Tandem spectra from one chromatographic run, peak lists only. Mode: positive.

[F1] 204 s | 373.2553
83.0659  174
84.0503  314
84.0866  42
86.1019  857
87.1057  54
101.0756  169
110.0755  47
113.0755  65
116.0764  38
120.0855  78
129.0706  315
129.1078  33
131.1220  45
132.1068  258
141.0701  169
152.1109  163
155.0863  41
159.0964  48
169.1385  185
196.1483  999
197.1328  993
198.1349  86
205.0216  55
214.1585  444
215.1422  82
223.0311  121
224.1427  156
225.1291  53
241.0427  137
242.1535  179
243.1385  60
245.1890  95
312.1616  31
315.1707  49
321.0722  35
355.2365  159

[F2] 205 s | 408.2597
70.0705  74
72.0865  87
84.0858  136
86.1017  999
110.0768  176
116.0765  71
120.0857  339
127.0902  54
129.1071  235
130.0703  55
130.0914  57
135.1221  65
136.0811  199
143.1232  70
146.0630  57
147.1182  134
159.0957  112
165.0582  80
166.0705  56
166.0896  143
171.1190  79
173.1346  103
174.0646  55
175.1225  81
182.0849  88
187.1122  66
188.0748  250
189.0771  103
191.1223  55
199.1834  258
205.0993  55
213.0917  62
227.1785  57
229.1566  97
281.1168  55
295.1670  151

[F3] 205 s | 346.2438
74.0662  55
86.1021  334
101.0761  93
126.0963  20
126.1321  25
132.1062  46
142.1272  156
143.1231  94
169.1379  33
173.1326  23
187.1484  999
188.1513  76
215.1435  60
233.1535  39
245.1903  36

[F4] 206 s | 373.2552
83.0656  42
84.0499  217
86.1020  999
87.1054  47
101.0763  69
102.0595  145
110.0758  63
116.0759  50
120.0857  139
129.0702  107
129.1075  48
131.1226  64
132.1071  240
141.0711  64
143.1223  86
146.0651  68
152.1126  92
156.0858  47
157.1376  129
159.0954  57
169.1375  71
170.1224  81
196.1495  226
197.1324  619
198.1344  73
214.1581  82
215.1433  531
216.1452  67
224.1429  69
225.1274  46
242.1536  201
243.1378  223
245.1900  72
252.1417  75
312.1623  47
315.1743  80

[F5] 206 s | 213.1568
67.0630  21
79.0595  191
81.0755  45
83.0542  32
91.0588  90
93.0750  293
94.0792  35
95.0546  25
97.0696  43
105.0505  34
105.0748  62
107.0548  48
107.0901  233
109.0686  33
109.1046  24
110.0760  22
119.0653  28
131.0897  25
133.1057  165
135.1216  999
136.1243  76
139.0800  22
149.1355  53
151.1163  43
153.1329  49
154.0789  23

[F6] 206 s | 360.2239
70.0716  74
86.1019  999
87.0609  95
87.1044  65
98.0286  86
104.0573  71
110.0292  101
110.0768  71
113.1128  107
120.0855  172
132.1072  252
138.0960  232
141.1071  654
142.1097  75
155.1224  984
156.1063  168
156.1253  119
166.0903  219
171.1179  74
172.1204  58
183.1175  529
184.1022  61
184.1198  76
200.1432  922
201.1281  662
202.1313  63
203.1249  58
215.1435  114
217.1406  81
228.1644  57
245.1893  58
255.1737  55
263.1420  149
279.1740  53
283.1672  66
325.1777  77

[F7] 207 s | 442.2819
72.0870  50
107.0542  117
112.1172  20
149.0645  44
205.1376  178
206.1217  999
207.1249  138
220.1372  73
223.1480  45
276.2107  124
277.1954  164
278.1985  32
294.2215  113
295.2247  21
425.2464  85
426.2497  26

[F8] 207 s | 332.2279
86.1021  419
87.0608  39
87.1058  22
110.0773  27
128.1118  117
132.1062  42
173.1330  999
174.1360  60
201.1283  35
219.1384  24
245.1882  25

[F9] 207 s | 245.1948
72.0869  239
84.0855  55
86.1023  406
91.0595  230
92.0641  27
93.0744  46
95.0548  68
95.0897  39
105.0742  99
107.0908  54
109.0691  73
109.1056  31
110.0727  54
117.0756  118
119.0903  999
120.0602  29
120.0938  173
125.0645  65
128.0668  44
133.1059  392
134.1098  59
135.0837  32
137.0687  39
137.1003  485
138.1038  79
143.0912  63
146.1236  231
147.0831  49
149.1001  28
151.1160  28
153.0797  27
161.1000  211
165.0960  73
171.0833  30
179.1111  179
228.0558  29

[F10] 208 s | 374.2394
70.0709  42
84.0498  119
84.0854  40
86.1022  999
87.1067  43
102.0596  123
110.0754  77
116.0752  248
120.0856  597
129.0710  65
130.0915  40
132.1066  261
143.1221  91
150.0637  48
152.1103  39
157.1378  234
159.0969  39
169.1387  36
170.1228  51
171.1184  34
185.1318  40
189.1284  39
196.1495  65
197.1323  381
198.1351  50
199.1848  45
214.1600  35
215.1428  397
216.1447  35
233.1696  98
242.1528  66
243.1369  258
245.1893  40
252.1437  45
263.1428  81
315.1724  33

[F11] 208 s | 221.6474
105.0490  21
107.0541  408
108.0574  27
116.0537  70
134.0644  112
144.0493  163
148.0440  57
162.0594  999
163.0627  92
206.1215  82

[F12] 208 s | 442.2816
72.0871  54
107.0540  123
112.1170  21
149.0643  46
205.1373  178
206.1214  999
207.1247  146
220.1371  73
223.1477  42
276.2105  113
277.1946  154
278.1982  30
294.2207  97
295.2241  21
425.2459  77
426.2498  24

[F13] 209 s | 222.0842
107.0541  78
116.0544  62
134.0646  111
144.0489  171
148.0439  63
162.0596  999
163.0630  67

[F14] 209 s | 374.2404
70.0714  52
84.0498  68
84.0869  33
86.1020  999
87.1052  60
102.0601  107
110.0752  43
116.0755  288
120.0856  932
121.0881  63
129.0710  51
129.1066  27
130.0910  35
131.1224  29
132.1064  291
136.0809  60
143.1218  113
147.1176  28
157.1383  360
158.1420  31
159.0962  30
169.1364  28
171.1153  30
185.1331  63
189.1271  43
196.1497  46
197.1323  279
198.1368  38
215.1423  242
216.1469  35
225.1292  33
233.1678  188
242.1544  51
243.1375  353
244.1406  29
263.1401  49

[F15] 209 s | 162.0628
89.0442  220
90.0493  14
94.0699  16
95.0527  16
106.0519  11
106.0681  13
107.0520  16
115.0569  12
116.0544  520
117.0405  16
117.0576  38
120.0502  39
130.0723  11
134.0646  69
143.0780  11
144.0493  233
145.0529  30
162.0594  999

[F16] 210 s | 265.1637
72.0870  665
73.0905  24
86.1018  20
93.0748  21
103.0594  59
104.0579  38
107.0539  32
120.0856  999
121.0887  62
131.0546  49
149.0625  33
166.0902  244

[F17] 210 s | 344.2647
70.0717  106
72.0867  180
86.1020  999
87.1041  40
110.0759  29
120.0855  32
132.1077  71
142.1273  39
183.1523  80
185.1689  580
186.1718  40
187.1484  114
199.1841  25
213.1637  46
229.1586  360
230.1624  39
233.1523  23
245.1904  119

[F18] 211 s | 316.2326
84.0872  29
86.1020  397
110.0763  39
117.0638  22
118.0700  25
120.0854  83
129.1073  26
130.0693  143
130.0905  24
132.0852  348
132.1071  38
133.0892  20
137.0642  21
142.0691  58
144.0854  283
146.0646  227
151.0801  35
157.1378  195
159.0963  999
160.0828  46
160.0978  57
170.0639  210
175.1237  24
179.0747  72
185.1332  25
187.0886  27
188.0748  579
189.0797  24
205.1006  39
225.0789  35
245.1376  48
301.1583  43

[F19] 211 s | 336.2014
69.0760  27
70.0694  79
84.0868  40
86.1021  532
107.0558  29
110.0773  143
120.0854  999
121.0898  81
129.1070  73
130.0713  29
130.0897  44
136.0825  43
143.1230  42
144.1062  27
146.0615  44
147.0483  31
147.1171  50
156.0828  30
159.0961  41
161.1128  77
166.0909  391
167.0912  65
171.1184  25
175.0455  27
175.1259  54
176.1340  32
177.1065  204
178.1293  31
196.1011  56
197.1338  31
207.0686  43
223.1143  156
239.1526  45
256.1825  24
290.1856  32
320.2015  73

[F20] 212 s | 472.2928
72.0869  97
86.1021  47
100.0812  30
107.0546  86
112.1169  30
137.0646  232
138.0671  22
149.0639  39
179.0740  49
187.1481  21
205.1373  143
206.1216  910
207.1241  133
220.1364  75
223.1487  41
235.1480  199
236.1319  999
237.1348  161
250.1485  62
253.1584  41
276.2104  112
277.1949  164
278.1991  32
294.2213  125
295.2247  26
306.2209  143
307.2057  160
308.2088  37
324.2308  119
325.2343  26
455.2573  160
456.2602  52

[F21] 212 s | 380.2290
74.0665  36
86.1024  224
101.0760  96
110.0760  27
120.0855  117
124.1175  20
142.1272  143
143.1224  77
166.0909  40
169.1381  39
187.1480  999
188.1514  94
215.1440  37

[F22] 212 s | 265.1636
72.0879  513
84.0864  51
86.1032  56
91.0587  84
93.0736  60
95.0900  45
103.0604  113
107.0525  47
107.0904  41
110.0763  76
117.0726  39
118.0757  46
119.0882  42
120.0853  999
121.0917  114
130.0689  48
131.0517  54
131.0890  50
142.0793  44
144.0867  41
145.1057  56
149.0661  43
159.1227  50
166.0894  123
181.1014  85
218.0804  47

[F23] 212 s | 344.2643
70.0719  306
71.0745  31
72.0868  146
84.0865  62
86.1020  999
87.1036  50
103.0588  26
110.0762  76
116.0754  26
120.0855  80
130.0712  37
130.0897  29
132.1061  65
136.0809  25
147.1184  44
156.0817  22
159.0961  26
166.0670  27
173.1328  22
183.1530  112
185.1693  498
186.1741  40
187.1485  151
199.1146  27
199.1830  56
211.1467  25
213.1634  75
227.1049  22
229.1578  644
230.1606  106
231.1739  82
233.1536  39
237.1386  40
245.1888  53
298.0770  26
299.1063  27

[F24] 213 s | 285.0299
65.0453  21
80.0551  21
92.0551  716
93.0581  45
108.0493  999
109.0527  54
110.0656  89
120.0596  59
130.0214  97
132.0181  31
152.0219  27
156.0158  921
157.0181  42
158.0124  43

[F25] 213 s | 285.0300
65.0443  30
92.0548  677
93.0580  33
108.0494  999
109.0513  47
110.0653  83
120.0605  59
130.0216  104
132.0182  40
152.0208  48
156.0159  814
157.0188  45
158.0115  23

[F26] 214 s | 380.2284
74.0660  54
84.0488  43
84.0864  43
86.1022  384
101.0764  98
110.0760  149
116.0761  46
117.0755  24
120.0854  272
121.0880  29
124.1180  25
129.1062  41
130.0912  23
136.0787  68
142.1271  175
143.1230  88
147.1189  30
152.1131  35
156.0831  29
159.0955  42
166.0907  173
167.0951  31
187.1481  999
188.1518  90
215.1415  55
221.1345  34
249.1284  26
267.1378  71
268.1368  22

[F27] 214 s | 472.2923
70.0721  165
72.0874  186
86.1017  410
110.0767  178
120.0859  182
129.0711  110
136.0804  112
137.0654  240
143.1225  127
171.1166  104
173.0969  138
185.1682  91
187.1487  140
197.1312  171
199.1851  137
201.1274  164
205.1360  171
206.1213  827
207.1249  163
213.1285  88
214.1596  131
215.1426  157
220.1365  98
229.1589  144
235.1479  162
236.1322  999
237.1354  189
242.1538  136
243.1378  198
276.2094  127
277.1965  167
294.2212  156
306.2216  146
307.2040  183
324.2301  124
455.2544  241

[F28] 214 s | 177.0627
63.0296  44
77.0438  54
78.0536  189
89.0442  999
90.0459  33
91.0594  52
93.0737  25
95.0542  38
103.0596  56
105.0404  138
106.0461  208
117.0384  904
134.0408  663
135.0470  69
145.0330  498
149.0643  583
150.0662  60
151.0429  29
162.0340  71
177.0598  124

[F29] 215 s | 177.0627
56.9721  31
78.0521  233
89.0440  999
91.0581  44
92.0615  25
95.0554  37
103.0598  47
105.0374  107
106.0467  211
117.0177  26
117.0385  629
118.0439  58
131.0531  27
133.0340  28
134.0406  651
135.0454  32
142.0399  25
145.0325  315
149.0650  386

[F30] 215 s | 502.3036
70.0713  60
72.0870  76
86.1021  169
102.0593  36
110.0760  54
120.0860  114
129.1076  35
130.0915  40
132.0701  39
136.0809  36
137.0643  192
143.1228  44
159.0964  49
179.0756  40
197.1321  53
199.1851  58
201.1275  40
206.1213  45
215.1426  66
229.1579  83
235.1479  171
236.1318  999
237.1349  168
243.1355  35
245.1537  76
250.1461  64
253.1584  57
254.1569  35
279.1371  103
306.2202  144
307.2056  172
308.2099  41
324.2312  162
325.2350  37
423.3232  43
485.2660  107

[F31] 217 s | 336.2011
69.0751  36
70.0719  49
75.0618  58
84.0862  84
86.1020  574
87.1051  32
103.0610  25
110.0758  89
112.0896  24
120.0857  711
121.0903  30
129.1079  27
130.0683  40
130.0907  28
132.0850  61
136.0672  402
143.1225  999
144.0855  26
144.1245  38
147.1174  38
148.0658  160
149.0677  40
158.0996  39
159.0960  122
161.1098  26
166.0915  146
171.1182  26
175.1241  45
176.1120  100
177.1079  52
183.1534  30
204.1270  171
205.1301  27
274.1261  39
302.1781  55
320.1959  34

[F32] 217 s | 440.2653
70.0712  87
86.1020  227
107.0528  60
110.0768  85
119.0533  60
120.0860  255
129.1073  55
132.0700  99
136.0809  52
147.0486  999
148.0507  100
149.0617  69
183.1543  50
187.1482  310
201.0596  148
203.1228  92
204.1061  427
205.1090  76
205.1385  58
206.1215  672
207.1241  117
215.1427  128
223.1491  79
229.1574  308
256.0632  51
274.1947  88
275.1780  53
277.1942  289
278.1989  50
292.2041  63
294.2204  322
295.2248  51
323.0935  112
422.1612  61
423.2291  56
425.2477  65

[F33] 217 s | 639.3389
116.0755  307
120.0860  218
187.1480  76
200.0947  85
215.1434  122
218.1064  143
236.1169  135
251.1425  120
253.1581  83
263.1429  999
264.1464  184
265.1581  320
269.1525  94
279.1369  303
281.1528  82
293.1530  362
295.1685  641
296.1719  106
297.1477  133
313.1790  416
323.1633  507
324.1660  112
331.1892  322
341.1736  296
349.1993  100
359.1845  179
426.2053  84
440.2206  268
441.2247  95
470.2304  250
471.2358  86
488.2413  96
506.2547  83
555.2833  176
585.2941  153
621.3143  130

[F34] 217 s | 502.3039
70.0713  167
86.1022  786
110.0765  257
116.0749  135
120.0856  367
129.1069  161
130.0915  167
132.0707  199
132.1075  149
136.0805  226
137.0653  147
143.1226  235
155.0861  175
159.0958  255
171.1170  147
173.0965  160
183.1527  165
185.1691  131
197.1327  197
199.1850  191
201.1286  174
206.1230  225
211.1490  133
215.1431  271
217.1218  141
229.1587  441
236.1321  999
237.1361  210
243.1380  248
245.1524  156
263.1417  129
279.1363  243
307.2048  153
324.2315  151
485.2701  226
500.2946  123

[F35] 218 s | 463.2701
70.0715  148
72.0872  179
86.1023  999
104.0582  189
110.0756  218
116.0755  227
120.0860  982
129.1071  201
130.0704  279
132.1076  161
136.0809  281
143.1238  289
156.0834  162
157.1016  160
157.1377  152
159.0954  806
160.0829  208
166.0912  258
170.0663  279
171.1165  290
173.1326  780
177.0591  185
183.1168  175
185.1700  366
187.0806  153
200.1442  386
201.1272  765
205.1049  191
213.1635  231
215.0882  198
215.1416  161
229.1589  368
243.1360  161
249.1288  202
258.1626  267
263.1436  198

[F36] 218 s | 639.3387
116.0756  338
120.0855  248
187.1483  127
200.0957  136
215.1429  140
218.1063  256
236.1168  220
251.1428  179
261.1275  90
263.1429  999
264.1456  171
265.1579  327
269.1534  151
279.1377  323
293.1529  308
295.1689  619
296.1723  111
297.1483  170
313.1791  611
314.1822  105
323.1636  503
324.1666  95
331.1896  439
332.1920  88
341.1738  343
349.2004  117
359.1851  228
426.2051  109
440.2211  225
470.2318  256
471.2338  85
488.2418  113
506.2530  85
555.2846  150
585.2943  175
621.3148  100

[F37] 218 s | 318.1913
86.1014  26
117.0628  21
130.0699  147
132.0855  344
133.0886  22
142.0703  64
143.0767  20
144.0852  325
145.0880  33
159.0965  999
160.0990  81
170.0645  139
171.0683  21
301.1582  63

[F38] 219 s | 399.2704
70.0711  305
72.0868  265
84.0865  62
86.1026  810
110.0765  216
116.0764  122
120.0856  238
129.1072  559
130.0696  102
130.0901  97
132.0849  68
132.1064  149
136.0799  107
143.1227  573
144.0820  55
155.1216  56
156.0836  74
157.1019  147
159.0969  274
170.0645  117
171.1179  422
183.1524  83
185.1698  172
188.0757  58
189.1283  59
195.0890  45
203.1190  56
215.1431  172
229.1586  999
230.1623  137
231.1755  83
253.1270  47
270.1840  101
281.0927  48
317.1768  57
361.2037  46

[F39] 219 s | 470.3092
70.0713  134
84.0503  76
86.1021  350
116.0755  229
120.0845  121
129.0708  152
141.0704  101
143.1233  92
152.1109  85
159.0965  64
169.1380  140
177.0587  75
183.1537  135
185.1693  107
196.1487  378
197.1322  655
198.1357  66
199.1128  112
201.1268  73
206.1213  130
214.1591  999
215.1468  91
215.1601  106
224.1433  230
225.1276  99
227.1079  116
229.1248  68
229.1587  694
230.1617  118
236.1287  86
242.1538  378
243.1389  214
337.2268  108
355.2374  144
358.2004  147
468.1592  67

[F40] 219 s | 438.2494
70.0714  23
72.0870  34
86.1020  47
110.0761  20
119.0537  76
120.0855  87
129.1063  26
143.1226  26
147.0488  999
148.0524  107
201.0597  53
203.1228  52
204.1062  634
205.1097  77
206.1207  31
215.1437  44
218.1223  31
221.1323  62
229.1586  64
256.0633  23
274.1937  41
275.1790  205
276.1838  43
291.0662  20
292.2059  421
293.2092  78
323.0961  88
421.2143  23
422.1660  29

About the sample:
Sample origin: Mus musculus
Instrument: impact
Study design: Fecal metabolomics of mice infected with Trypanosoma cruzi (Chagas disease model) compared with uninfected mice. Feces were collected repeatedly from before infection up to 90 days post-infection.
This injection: treatment: uninfected control; infection phase: pre; health: healthy; time: day 0 post-infection; method: LC-MS C18 positive ESI, maXis Impact; material: feces; extract: 50% methanol; latitude and longitude as deposited: 32.84 N, 117.26 W
Accession: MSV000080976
